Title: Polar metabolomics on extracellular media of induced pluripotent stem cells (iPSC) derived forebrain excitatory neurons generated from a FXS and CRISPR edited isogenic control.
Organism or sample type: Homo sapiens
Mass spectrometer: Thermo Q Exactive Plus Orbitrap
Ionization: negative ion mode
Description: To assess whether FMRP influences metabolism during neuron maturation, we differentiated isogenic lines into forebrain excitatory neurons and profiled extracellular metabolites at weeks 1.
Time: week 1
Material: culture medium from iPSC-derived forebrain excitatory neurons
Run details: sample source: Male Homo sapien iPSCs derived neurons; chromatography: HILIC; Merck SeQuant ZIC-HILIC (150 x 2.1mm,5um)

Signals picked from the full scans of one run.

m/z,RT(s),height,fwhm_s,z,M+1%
202.048,415,5.4e5,21,-,-
419.155,415,4.2e5,11,1,25
216.098,416,1.4e7,16,1,9
198.088,416,2.7e5,16,-,-
301.077,417,6.3e5,14,1,10
132.056,419,1.2e6,4,-,-
136.050,420,3.5e5,7,-,-
136.050,425,3.4e5,6,-,-
76.969,430,5.3e5,10,-,-
135.029,432,2.1e6,13,1,4
166.053,435,8.6e5,13,-,-
76.969,435,5.2e5,9,-,-
132.056,438,1.9e6,14,-,-
109.039,438,1.6e6,34,-,-
83.024,438,1.2e6,6,-,-
118.040,438,8.6e5,14,1,7
122.035,438,7.6e5,6,-,-
130.040,438,7.2e5,14,1,6
136.050,438,6.8e5,6,-,-
82.028,438,5.2e5,27,-,-
78.918,440,4.4e5,7,-,-
165.836,442,7.4e5,6,-,-
165.836,446,1.2e6,4,-,-
80.915,446,6.7e5,16,-,-
78.918,446,5.6e5,13,-,-
135.029,448,2.2e6,9,1,5
94.924,448,7.1e5,9,-,-
165.040,448,6.7e5,10,-,-
293.176,448,2.9e5,23,1,26
210.931,449,7.1e5,17,-,-
132.867,449,3.3e5,30,-,-
295.097,449,2.9e5,12,1,10
208.934,451,1.7e6,17,-,-
167.833,451,4.9e5,20,-,-
330.919,451,2.9e5,13,1,25
258.921,451,2.7e5,13,-,-
166.834,452,8.0e5,14,-,-
378.152,452,7.5e5,10,1,17
288.909,452,4.0e5,13,-,-
198.954,452,3.2e5,13,-,-
